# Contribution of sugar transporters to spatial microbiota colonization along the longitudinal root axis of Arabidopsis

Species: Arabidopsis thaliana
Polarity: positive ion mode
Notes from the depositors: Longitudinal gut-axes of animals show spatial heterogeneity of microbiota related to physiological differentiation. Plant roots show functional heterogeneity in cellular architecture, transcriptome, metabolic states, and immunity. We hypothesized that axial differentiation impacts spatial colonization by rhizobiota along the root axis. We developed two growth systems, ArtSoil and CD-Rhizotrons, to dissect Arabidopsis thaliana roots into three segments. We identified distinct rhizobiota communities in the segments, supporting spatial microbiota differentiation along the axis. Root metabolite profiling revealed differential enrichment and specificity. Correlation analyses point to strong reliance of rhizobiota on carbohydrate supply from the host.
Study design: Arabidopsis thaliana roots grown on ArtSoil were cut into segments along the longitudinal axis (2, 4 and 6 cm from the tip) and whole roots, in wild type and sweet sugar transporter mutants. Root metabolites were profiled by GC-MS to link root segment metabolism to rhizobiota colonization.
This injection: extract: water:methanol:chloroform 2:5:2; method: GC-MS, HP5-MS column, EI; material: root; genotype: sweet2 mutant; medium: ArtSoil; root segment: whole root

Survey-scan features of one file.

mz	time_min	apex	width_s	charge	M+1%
292.1	13.26	2.0e3	2	-	-
102.0	13.26	9.7e3	2	-	-
116.0	13.26	9.0e3	2	-	-
89.0	13.26	7.7e3	2	-	-
143.0	13.26	4.3e3	2	-	-
115.0	13.26	3.8e3	3	-	-
185.0	13.26	3.6e3	2	-	-
142.0	13.26	3.2e3	2	-	-
114.0	13.26	2.9e3	3	-	-
63.0	13.26	2.8e3	2	-	-
88.0	13.26	2.7e3	2	-	-
90.0	13.26	2.1e3	3	-	-
144.0	13.26	2.0e3	3	-	-
170.0	13.26	1.9e3	3	-	-
140.0	13.26	1.9e3	2	-	-
62.0	13.26	1.9e3	2	-	-
154.0	13.27	7.6e3	2	-	-
100.0	13.27	6.6e3	3	-	-
91.0	13.27	4.2e3	2	-	-
153.0	13.27	3.5e3	2	-	-
99.0	13.27	2.6e3	3	-	-
93.0	13.27	3.5e3	3	-	-
174.1	13.28	5.4e3	2	-	-
257.1	13.31	1.8e3	2	-	-
217.1	13.34	5.8e3	2	-	-
271.2	13.37	2.6e3	2	1	28
295.0	13.38	2.4e3	2	1	29
305.1	13.39	3.1e3	1	-	-
333.1	13.41	2.3e3	2	-	-
217.1	13.42	8.7e3	3	1	25
189.0	13.42	2.5e3	3	-	-
319.1	13.42	2.1e3	2	-	-
205.1	13.42	9.4e3	2	1	23
394.2	13.42	2.9e3	2	-	-
116.1	13.43	1.0e4	2	-	-
161.0	13.43	4.3e3	2	-	-
104.0	13.43	2.0e3	3	-	-
231.1	13.48	7.1e3	2	-	-
97.0	13.48	2.6e3	3	-	-
259.1	13.49	1.3e4	2	1	24
349.2	13.49	1.1e4	2	1	32
173.0	13.49	3.5e3	3	-	-
159.0	13.49	3.2e3	2	-	-
187.0	13.49	2.4e3	3	-	-
186.1	13.50	5.4e3	2	-	-
243.1	13.51	1.3e4	2	-	-
171.0	13.51	1.3e4	2	1	21
307.1	13.52	1.1e4	2	-	-
308.1	13.52	3.9e3	2	-	-
294.1	13.52	3.6e3	2	1	30
277.1	13.52	3.2e3	2	-	-
322.1	13.52	2.9e3	2	1	34
309.1	13.52	1.8e3	2	1	21
394.2	13.52	1.3e4	2	1	41
319.1	13.52	1.1e4	2	1	32
334.1	13.52	1.0e4	2	-	-
189.0	13.52	9.6e3	3	-	-
293.1	13.52	7.7e3	2	-	-
393.1	13.52	5.3e3	2	-	-
305.1	13.52	5.0e3	2	-	-
306.1	13.52	2.9e3	2	-	-
117.0	13.52	1.4e4	3	-	-
335.1	13.52	4.8e3	2	1	31
511.3	13.52	3.5e3	2	1	43
266.0	13.52	3.2e3	2	-	-
421.1	13.52	1.9e3	2	-	-
101.0	13.53	1.6e4	3	-	-
211.0	13.53	1.4e4	2	1	16
387.1	13.53	1.1e4	1	1	38
256.0	13.53	9.9e3	1	-	-
328.1	13.53	6.6e3	1	-	-
373.1	13.53	6.1e3	1	1	32
241.0	13.53	5.8e3	2	-	-
225.0	13.53	4.4e3	1	-	-
285.0	13.53	4.3e3	2	-	-
192.9	13.53	3.7e3	2	1	16
329.1	13.53	2.9e3	3	-	-
298.1	13.53	2.8e3	1	-	-
283.0	13.53	2.7e3	2	-	-
195.0	13.53	2.5e3	2	1	23
209.0	13.53	2.1e3	2	-	-
226.0	13.53	1.8e3	2	-	-
370.1	13.53	1.6e4	1	1	33
341.1	13.53	7.1e3	2	1	38
314.1	13.53	5.3e3	2	-	-
389.1	13.53	4.3e3	2	1	31
313.0	13.53	2.0e3	2	-	-
70.0	13.55	3.2e3	3	-	-
72.1	13.56	1.2e4	2	-	-
83.1	13.56	9.5e3	2	-	-
174.0	13.56	5.2e3	2	-	-
86.0	13.56	4.1e3	2	-	-
135.0	13.56	3.7e3	4	-	-
87.0	13.56	2.9e3	4	-	-
186.0	13.56	1.9e3	2	-	-
188.1	13.56	1.6e4	2	-	-
132.0	13.56	1.5e4	2	-	-
216.1	13.56	1.2e4	2	-	-
244.1	13.56	1.1e4	2	-	-
228.1	13.56	1.0e4	2	-	-
